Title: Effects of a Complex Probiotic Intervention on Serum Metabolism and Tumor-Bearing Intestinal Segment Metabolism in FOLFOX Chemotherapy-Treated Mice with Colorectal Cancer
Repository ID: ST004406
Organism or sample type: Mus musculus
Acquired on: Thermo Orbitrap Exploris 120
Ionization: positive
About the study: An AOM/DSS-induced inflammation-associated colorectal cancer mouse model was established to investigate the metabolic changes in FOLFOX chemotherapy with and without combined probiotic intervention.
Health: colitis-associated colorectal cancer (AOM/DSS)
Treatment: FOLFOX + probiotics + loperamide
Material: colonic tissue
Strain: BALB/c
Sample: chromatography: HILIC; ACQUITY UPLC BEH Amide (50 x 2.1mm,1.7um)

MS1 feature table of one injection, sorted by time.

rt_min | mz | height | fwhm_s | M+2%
2.82 | 246.145 | 1.5e6 | 4 | -
2.82 | 270.010 | 8.5e5 | 5 | -
2.82 | 242.150 | 7.5e5 | 3 | -
2.82 | 243.134 | 6.9e5 | 3 | -
2.82 | 190.082 | 5.1e5 | 4 | -
2.82 | 645.054 | 4.9e5 | 5 | -
2.82 | 332.517 | 3.9e5 | 5 | -
2.82 | 505.057 | 3.8e5 | 3 | -
2.82 | 300.192 | 2.9e5 | 3 | -
2.82 | 293.059 | 2.1e5 | 5 | -
2.82 | 513.049 | 1.8e5 | 5 | -
2.83 | 168.044 | 1.8e6 | 3 | -
2.83 | 207.080 | 1.3e6 | 3 | -
2.83 | 574.558 | 8.0e5 | 5 | -
2.83 | 637.066 | 5.0e5 | 5 | -
2.83 | 520.039 | 5.0e5 | 5 | -
2.83 | 116.082 | 3.7e5 | 11 | -
2.83 | 638.064 | 3.5e5 | 5 | -
2.83 | 395.525 | 3.5e5 | 5 | -
2.83 | 770.068 | 3.4e5 | 4 | -
2.83 | 763.079 | 3.3e5 | 4 | -
2.83 | 887.096 | 3.1e5 | 3 | -
2.83 | 824.587 | 3.0e5 | 4 | -
2.83 | 201.087 | 2.7e5 | 3 | -
2.83 | 949.603 | 2.2e5 | 3 | -
2.83 | 175.054 | 2.1e5 | 5 | -
2.84 | 188.176 | 2.8e6 | 18 | -
2.84 | 294.091 | 2.1e6 | 3 | -
2.84 | 773.077 | 1.7e6 | 7 | 33
2.84 | 274.165 | 1.5e6 | 3 | -
2.84 | 127.123 | 1.5e6 | 11 | -
2.84 | 230.044 | 1.2e6 | 11 | 18
2.84 | 84.081 | 9.0e5 | 12 | -
2.84 | 304.198 | 8.0e5 | 4 | -
2.84 | 160.097 | 4.8e5 | 11 | -
2.84 | 388.535 | 4.0e5 | 6 | -
2.84 | 898.084 | 3.2e5 | 5 | -
2.84 | 152.070 | 2.8e5 | 14 | -
2.84 | 291.016 | 2.4e5 | 9 | -
2.84 | 449.543 | 2.0e5 | 5 | -
2.85 | 413.997 | 1.9e6 | 8 | -
2.85 | 523.047 | 1.7e6 | 7 | 18
2.85 | 398.020 | 1.5e6 | 7 | 26
2.85 | 330.010 | 1.3e6 | 9 | -
2.85 | 398.203 | 1.2e6 | 3 | -
2.85 | 189.018 | 1.2e6 | 11 | -
2.85 | 246.022 | 1.2e6 | 11 | -
2.85 | 314.032 | 1.1e6 | 8 | 21
2.85 | 648.058 | 1.0e6 | 5 | -
2.85 | 539.020 | 9.2e5 | 7 | -
2.85 | 664.031 | 5.0e5 | 7 | -
2.85 | 513.299 | 4.4e5 | 3 | -
2.85 | 101.071 | 3.4e5 | 11 | -
2.85 | 585.551 | 3.0e5 | 5 | -
2.85 | 331.234 | 2.9e5 | 7 | -
2.85 | 656.043 | 2.8e5 | 5 | -
2.85 | 415.993 | 2.7e5 | 7 | -
2.85 | 719.551 | 2.6e5 | 6 | -
2.85 | 593.535 | 2.6e5 | 5 | -
2.85 | 274.092 | 2.0e5 | 3 | -
2.85 | 223.006 | 2.0e5 | 7 | -
2.85 | 711.563 | 1.9e5 | 5 | -
2.85 | 191.015 | 1.8e5 | 9 | -
2.85 | 111.092 | 1.8e5 | 14 | -
2.85 | 524.036 | 1.7e5 | 6 | -
2.86 | 493.130 | 2.7e6 | 3 | 12
2.86 | 398.033 | 1.6e6 | 8 | -
2.86 | 114.066 | 1.4e6 | 16 | -
2.86 | 618.145 | 9.1e5 | 3 | -
2.86 | 743.160 | 6.7e5 | 2 | -
2.86 | 276.101 | 6.5e5 | 3 | -
2.86 | 325.162 | 4.5e5 | 5 | -
2.86 | 148.097 | 2.7e5 | 7 | -
2.86 | 153.088 | 2.3e5 | 9 | -
2.86 | 163.108 | 2.3e5 | 3 | -
2.86 | 145.097 | 2.1e5 | 9 | -
2.86 | 314.137 | 1.8e5 | 3 | -
2.86 | 143.118 | 1.7e5 | 3 | -
2.87 | 243.101 | 2.1e6 | 3 | -
2.87 | 204.995 | 1.8e6 | 11 | -
2.87 | 265.070 | 1.0e6 | 4 | 14
2.87 | 288.983 | 7.5e5 | 7 | -
2.87 | 371.265 | 3.7e5 | 7 | -
2.87 | 765.141 | 2.0e5 | 3 | -
2.87 | 686.010 | 1.9e5 | 3 | -
2.87 | 811.026 | 1.8e5 | 3 | -
2.87 | 795.056 | 1.7e5 | 3 | -
2.88 | 472.327 | 7.3e5 | 3 | -
2.88 | 273.006 | 5.6e5 | 9 | -
2.88 | 200.077 | 4.3e5 | 3 | -
2.88 | 233.113 | 4.3e5 | 2 | -
2.88 | 390.085 | 3.3e5 | 3 | -
2.88 | 420.002 | 3.3e5 | 4 | -
2.88 | 241.103 | 3.0e5 | 4 | -
2.88 | 219.097 | 3.0e5 | 3 | -
2.88 | 313.162 | 2.6e5 | 3 | -
2.88 | 263.074 | 2.2e5 | 5 | -
2.89 | 278.117 | 1.0e6 | 3 | -
2.89 | 242.150 | 7.3e5 | 4 | -
2.89 | 310.965 | 4.4e5 | 5 | -
2.89 | 264.101 | 3.4e5 | 3 | -
2.89 | 420.017 | 3.1e5 | 5 | -
2.89 | 294.988 | 2.9e5 | 5 | -
2.89 | 435.976 | 2.7e5 | 4 | -
2.89 | 287.052 | 2.4e5 | 4 | -
2.89 | 222.059 | 2.3e5 | 4 | -
2.89 | 295.000 | 1.9e5 | 4 | -
2.91 | 156.149 | 4.8e5 | 17 | -
2.91 | 212.103 | 2.9e5 | 3 | -
2.91 | 245.972 | 2.8e5 | 5 | -
2.91 | 131.094 | 2.7e5 | 7 | -
2.92 | 106.086 | 2.0e6 | 3 | -
2.92 | 83.060 | 1.9e6 | 13 | -
2.92 | 119.118 | 1.5e6 | 5 | -
2.92 | 169.986 | 1.1e6 | 6 | -
2.92 | 185.960 | 6.1e5 | 7 | -
2.92 | 97.076 | 5.9e5 | 13 | -
2.92 | 162.112 | 5.6e5 | 3 | -
2.92 | 316.187 | 5.1e5 | 3 | -
2.92 | 310.140 | 4.7e5 | 3 | -
2.92 | 232.154 | 4.7e5 | 3 | -
2.92 | 136.076 | 4.5e5 | 3 | -
2.92 | 88.112 | 4.1e5 | 15 | -
2.92 | 329.065 | 3.6e5 | 3 | -
2.92 | 164.109 | 3.5e5 | 4 | -
2.92 | 98.071 | 3.1e5 | 7 | -
2.92 | 147.044 | 2.9e5 | 3 | -
2.92 | 225.207 | 2.8e5 | 14 | -
2.92 | 345.043 | 2.7e5 | 3 | -
2.92 | 189.179 | 2.7e5 | 14 | -
2.92 | 101.107 | 2.4e5 | 6 | -
2.92 | 229.994 | 2.4e5 | 5 | -
2.92 | 332.956 | 2.3e5 | 4 | -
2.92 | 104.992 | 2.3e5 | 7 | -
2.92 | 316.982 | 1.9e5 | 3 | -
2.92 | 88.076 | 1.9e5 | 11 | -
2.93 | 141.066 | 1.1e6 | 3 | -
2.93 | 309.138 | 1.0e6 | 4 | -
2.93 | 188.128 | 6.8e5 | 3 | -
2.93 | 184.003 | 4.7e5 | 4 | -
2.93 | 188.074 | 4.2e5 | 5 | -
2.93 | 85.076 | 3.8e5 | 12 | -
2.93 | 180.978 | 3.8e5 | 4 | -
2.93 | 192.123 | 3.1e5 | 14 | -
2.93 | 282.013 | 1.7e5 | 6 | -
2.94 | 171.149 | 8.5e5 | 20 | -
2.94 | 318.191 | 8.3e5 | 2 | -
2.94 | 161.128 | 4.8e5 | 4 | -
2.95 | 246.145 | 1.2e6 | 3 | -
2.95 | 100.112 | 7.0e5 | 3 | -
2.95 | 434.127 | 3.1e5 | 3 | -
2.95 | 331.209 | 2.3e5 | 9 | -
2.96 | 145.049 | 2.4e6 | 3 | -
2.96 | 214.039 | 2.2e6 | 3 | -
2.96 | 130.086 | 2.0e6 | 3 | -
2.96 | 198.061 | 1.9e6 | 3 | -
2.96 | 85.028 | 1.5e6 | 3 | -
2.96 | 239.087 | 1.2e6 | 3 | -
2.96 | 313.125 | 9.8e5 | 3 | -
2.96 | 255.065 | 7.3e5 | 3 | -
2.96 | 216.072 | 5.8e5 | 3 | -
2.96 | 182.032 | 5.0e5 | 10 | -
2.96 | 85.027 | 4.8e5 | 3 | -
2.96 | 200.103 | 3.9e5 | 4 | -
2.96 | 165.047 | 3.2e5 | 3 | -
2.96 | 307.044 | 2.8e5 | 5 | -
2.96 | 735.573 | 2.4e5 | 4 | -
2.97 | 144.102 | 9.6e5 | 3 | -
2.97 | 237.181 | 4.1e5 | 3 | -
2.97 | 206.077 | 3.2e5 | 4 | -
2.97 | 247.177 | 2.9e5 | 8 | -
2.98 | 323.039 | 1.7e6 | 3 | -
2.98 | 201.934 | 5.2e5 | 6 | -
2.98 | 245.124 | 4.3e5 | 4 | -
3.00 | 75.055 | 3.5e5 | 5 | -
3.01 | 278.952 | 2.6e6 | 8 | 28
3.01 | 294.929 | 1.9e6 | 8 | -
3.01 | 164.128 | 1.7e6 | 7 | -
3.01 | 203.175 | 1.2e6 | 3 | -
3.01 | 119.118 | 1.1e6 | 3 | -
3.01 | 193.980 | 8.4e5 | 3 | -
3.01 | 196.952 | 4.9e5 | 7 | -
3.01 | 254.161 | 3.1e5 | 5 | -
3.01 | 120.966 | 3.1e5 | 7 | -
3.01 | 138.074 | 2.5e5 | 4 | -
3.02 | 376.929 | 2.1e6 | 7 | 37
3.02 | 218.943 | 2.1e6 | 5 | -
3.02 | 438.033 | 1.4e6 | 3 | -
3.02 | 387.936 | 1.3e6 | 3 | -
3.02 | 156.042 | 1.2e6 | 5 | -
3.02 | 183.005 | 9.5e5 | 5 | -
3.02 | 289.959 | 8.7e5 | 3 | -
3.02 | 342.054 | 7.4e5 | 3 | -
3.02 | 193.998 | 6.7e5 | 4 | -
3.02 | 193.962 | 3.6e5 | 4 | -
3.02 | 189.967 | 3.4e5 | 5 | -
3.02 | 427.871 | 3.0e5 | 3 | -
3.02 | 412.821 | 2.0e5 | 5 | -
3.02 | 492.882 | 2.0e5 | 4 | -
3.03 | 192.906 | 2.6e6 | 4 | -
3.03 | 766.721 | 2.1e6 | 3 | -
3.03 | 668.760 | 2.0e6 | 2 | -
3.03 | 668.737 | 1.8e6 | 3 | -
3.03 | 864.699 | 1.6e6 | 2 | -
3.03 | 862.714 | 1.6e6 | 2 | -
3.03 | 414.897 | 1.6e6 | 3 | -
3.03 | 630.810 | 1.4e6 | 3 | -
3.03 | 392.906 | 1.4e6 | 5 | 21
3.03 | 434.867 | 1.4e6 | 3 | -
3.03 | 532.846 | 1.3e6 | 3 | -
3.03 | 318.878 | 1.2e6 | 3 | -
3.03 | 388.860 | 1.0e6 | 3 | -
3.03 | 140.936 | 9.9e5 | 4 | -
3.03 | 512.874 | 9.7e5 | 3 | -
3.03 | 806.650 | 9.7e5 | 3 | -
3.03 | 334.874 | 9.2e5 | 4 | -
3.03 | 586.812 | 8.4e5 | 3 | -
3.03 | 510.741 | 8.3e5 | 4 | -
3.03 | 728.756 | 8.1e5 | 3 | -
3.03 | 474.906 | 8.0e5 | 5 | 57
3.03 | 122.924 | 6.9e5 | 3 | -
3.03 | 376.826 | 6.9e5 | 3 | -
3.03 | 490.883 | 5.8e5 | 5 | -
3.03 | 166.950 | 5.6e5 | 4 | -
3.03 | 706.695 | 5.5e5 | 3 | -
3.03 | 485.913 | 5.5e5 | 3 | -
3.03 | 610.719 | 5.5e5 | 3 | -
3.03 | 572.883 | 5.3e5 | 4 | -
3.03 | 220.901 | 5.3e5 | 3 | -
3.03 | 868.665 | 5.2e5 | 3 | -
3.03 | 274.910 | 4.9e5 | 4 | -
3.03 | 279.111 | 4.7e5 | 4 | -
3.03 | 237.892 | 4.7e5 | 4 | -
3.03 | 634.769 | 4.3e5 | 3 | -
3.03 | 433.845 | 3.8e5 | 3 | -
3.03 | 220.941 | 3.5e5 | 5 | -
3.03 | 536.785 | 2.8e5 | 3 | -
3.03 | 574.881 | 2.6e5 | 3 | -
3.03 | 612.816 | 2.6e5 | 5 | -
3.03 | 389.952 | 2.6e5 | 3 | -
3.03 | 514.837 | 2.6e5 | 5 | -
3.03 | 588.859 | 2.6e5 | 3 | -
3.03 | 710.794 | 2.3e5 | 3 | -
3.03 | 456.830 | 2.0e5 | 3 | -
3.03 | 138.931 | 1.8e5 | 4 | -
3.03 | 712.792 | 1.7e5 | 5 | -
3.04 | 428.796 | 2.8e6 | 4 | -
3.04 | 630.782 | 2.4e6 | 3 | -
3.04 | 274.852 | 1.8e6 | 5 | -
3.04 | 238.913 | 1.8e6 | 4 | -
3.04 | 584.815 | 1.5e6 | 3 | -
3.04 | 532.806 | 1.5e6 | 3 | -
3.04 | 768.700 | 1.3e6 | 3 | -
3.04 | 632.762 | 1.3e6 | 4 | -
3.04 | 374.809 | 1.2e6 | 5 | -
3.04 | 570.761 | 1.1e6 | 3 | 47
3.04 | 670.719 | 1.0e6 | 4 | -
3.04 | 866.683 | 1.0e6 | 3 | -
3.04 | 608.718 | 9.5e5 | 3 | -
3.04 | 964.656 | 9.1e5 | 3 | -
3.04 | 632.790 | 8.8e5 | 3 | -
3.04 | 526.773 | 8.7e5 | 3 | -
3.04 | 770.681 | 8.7e5 | 3 | -
3.04 | 624.750 | 7.4e5 | 3 | -
3.04 | 534.785 | 7.2e5 | 4 | -
3.04 | 474.803 | 7.1e5 | 3 | -
3.04 | 534.806 | 6.2e5 | 3 | -
3.04 | 294.879 | 5.8e5 | 3 | -
3.04 | 376.806 | 5.5e5 | 4 | -
3.04 | 454.832 | 5.3e5 | 3 | -
3.04 | 276.850 | 5.3e5 | 5 | -
3.04 | 356.855 | 5.0e5 | 5 | -
3.04 | 808.633 | 4.8e5 | 3 | -
3.04 | 432.851 | 4.7e5 | 3 | -
3.04 | 212.068 | 4.6e5 | 3 | -
3.04 | 194.905 | 4.5e5 | 4 | -
3.04 | 416.895 | 4.4e5 | 3 | -
3.04 | 512.741 | 4.1e5 | 4 | -
3.04 | 112.896 | 3.9e5 | 5 | -
3.04 | 335.868 | 3.3e5 | 3 | -
3.04 | 566.708 | 3.2e5 | 3 | -
3.04 | 390.858 | 3.2e5 | 3 | -
3.04 | 434.830 | 3.1e5 | 4 | -
3.04 | 552.809 | 2.8e5 | 3 | -
3.04 | 208.013 | 2.6e5 | 4 | -
3.04 | 476.782 | 2.5e5 | 3 | -
3.04 | 320.876 | 2.5e5 | 3 | -
3.04 | 432.792 | 2.2e5 | 4 | -
3.04 | 741.530 | 2.2e5 | 3 | -
3.04 | 293.858 | 2.2e5 | 4 | -
3.04 | 614.813 | 2.2e5 | 4 | -
3.04 | 334.918 | 2.1e5 | 5 | -
3.04 | 970.600 | 2.1e5 | 3 | -
3.04 | 77.928 | 1.9e5 | 4 | -
3.04 | 385.185 | 1.9e5 | 3 | -
3.04 | 334.864 | 1.8e5 | 11 | -
3.04 | 79.990 | 1.8e5 | 7 | -
3.04 | 772.524 | 1.7e5 | 5 | -
3.04 | 436.808 | 1.7e5 | 5 | -
3.05 | 180.871 | 2.3e6 | 6 | -
3.05 | 474.764 | 1.3e6 | 6 | -
3.05 | 140.047 | 1.2e6 | 5 | -
3.05 | 672.697 | 8.2e5 | 4 | -
3.05 | 634.741 | 8.1e5 | 4 | -
3.05 | 182.888 | 5.8e5 | 3 | -
3.05 | 476.763 | 5.3e5 | 6 | -
3.05 | 572.740 | 4.8e5 | 5 | -
3.05 | 280.865 | 4.2e5 | 3 | -
3.05 | 810.615 | 3.8e5 | 3 | -
3.05 | 334.814 | 3.8e5 | 4 | -
3.05 | 378.842 | 3.4e5 | 3 | -
3.05 | 184.885 | 2.6e5 | 3 | -
3.05 | 375.803 | 2.5e5 | 7 | -
3.05 | 468.731 | 2.4e5 | 5 | -
3.05 | 710.653 | 2.4e5 | 3 | -
3.05 | 512.719 | 2.4e5 | 7 | -
3.05 | 98.926 | 2.3e5 | 6 | -
3.05 | 812.601 | 2.3e5 | 3 | -
3.05 | 732.721 | 2.2e5 | 3 | -
3.05 | 550.676 | 1.9e5 | 8 | -
3.05 | 798.541 | 1.9e5 | 4 | -
3.05 | 416.761 | 1.8e5 | 6 | -
3.06 | 86.909 | 2.1e6 | 4 | -
3.06 | 185.068 | 7.6e5 | 3 | -
3.06 | 636.719 | 6.3e5 | 7 | -
3.06 | 222.823 | 5.9e5 | 4 | -
3.06 | 574.718 | 4.7e5 | 7 | -
3.06 | 536.763 | 4.1e5 | 7 | -
3.06 | 138.919 | 3.9e5 | 7 | -
3.06 | 772.656 | 3.5e5 | 5 | -
3.06 | 246.156 | 2.9e5 | 4 | -
3.06 | 224.821 | 2.6e5 | 4 | -
3.06 | 712.631 | 2.5e5 | 5 | -
3.06 | 140.877 | 2.0e5 | 3 | -
3.06 | 874.591 | 1.7e5 | 7 | -
3.07 | 370.754 | 2.4e6 | 6 | -
3.07 | 376.788 | 1.2e6 | 6 | -
3.07 | 372.752 | 9.9e5 | 6 | -
3.07 | 276.831 | 9.3e5 | 5 | -
3.07 | 234.840 | 8.9e5 | 5 | -
3.07 | 478.742 | 6.9e5 | 7 | -
3.07 | 674.676 | 5.3e5 | 9 | -
3.07 | 378.786 | 4.8e5 | 5 | -
3.07 | 338.832 | 3.1e5 | 7 | -
3.07 | 774.632 | 2.8e5 | 9 | -
3.07 | 278.829 | 2.7e5 | 9 | -
3.07 | 438.788 | 2.4e5 | 7 | -
3.07 | 540.742 | 2.1e5 | 5 | -
3.07 | 120.096 | 1.9e5 | 3 | -
3.07 | 373.133 | 1.8e5 | 4 | -
3.08 | 414.743 | 1.5e6 | 7 | -
3.08 | 129.113 | 8.2e5 | 14 | -
3.08 | 514.699 | 7.8e5 | 5 | -
3.08 | 416.742 | 7.1e5 | 6 | -
3.08 | 284.064 | 6.2e5 | 3 | -
3.08 | 120.048 | 5.7e5 | 6 | -
3.08 | 452.699 | 4.9e5 | 7 | -
3.08 | 147.113 | 3.6e5 | 4 | -
3.08 | 614.654 | 2.8e5 | 5 | -
3.08 | 454.698 | 2.8e5 | 7 | -
3.08 | 616.653 | 2.0e5 | 5 | -
3.08 | 322.187 | 1.9e5 | 4 | -
3.08 | 98.071 | 1.8e5 | 14 | -
3.10 | 174.123 | 1.6e6 | 4 | -
3.10 | 255.145 | 6.7e5 | 14 | -
3.10 | 318.783 | 4.5e5 | 6 | -
3.10 | 161.092 | 4.2e5 | 2 | -
3.10 | 188.128 | 2.9e5 | 4 | -
3.10 | 374.750 | 1.9e5 | 5 | -
3.10 | 127.050 | 1.7e5 | 12 | -
3.11 | 638.699 | 1.8e6 | 5 | 55
3.11 | 476.744 | 1.5e6 | 6 | -
3.11 | 162.112 | 1.2e6 | 3 | -
3.11 | 676.654 | 1.0e6 | 5 | 64
3.11 | 576.699 | 9.9e5 | 5 | 58
3.11 | 85.028 | 6.9e5 | 3 | -
3.11 | 738.654 | 6.1e5 | 5 | 57
3.11 | 776.610 | 5.1e5 | 5 | 77
3.11 | 538.743 | 4.9e5 | 5 | -
3.11 | 876.569 | 4.6e5 | 4 | 103
3.11 | 477.739 | 4.5e5 | 6 | -
3.11 | 516.698 | 4.2e5 | 5 | -
3.11 | 838.612 | 4.0e5 | 5 | 82
3.11 | 227.032 | 3.6e5 | 3 | -
3.11 | 622.726 | 3.2e5 | 7 | 39
3.11 | 642.697 | 2.7e5 | 6 | -
3.11 | 229.155 | 2.6e5 | 14 | -
3.11 | 736.676 | 2.3e5 | 5 | -
3.11 | 976.529 | 2.2e5 | 3 | 79
3.11 | 680.652 | 1.8e5 | 5 | -
3.11 | 714.611 | 1.7e5 | 5 | 93
3.12 | 241.154 | 1.2e6 | 14 | -
3.12 | 256.082 | 9.3e5 | 4 | -
3.12 | 415.738 | 7.1e5 | 7 | -
3.12 | 333.793 | 5.8e5 | 10 | -
3.12 | 189.075 | 3.0e5 | 3 | -
3.12 | 300.811 | 2.8e5 | 12 | -
3.12 | 660.680 | 2.4e5 | 5 | -
3.12 | 396.790 | 2.3e5 | 10 | -
3.12 | 191.102 | 2.2e5 | 3 | -
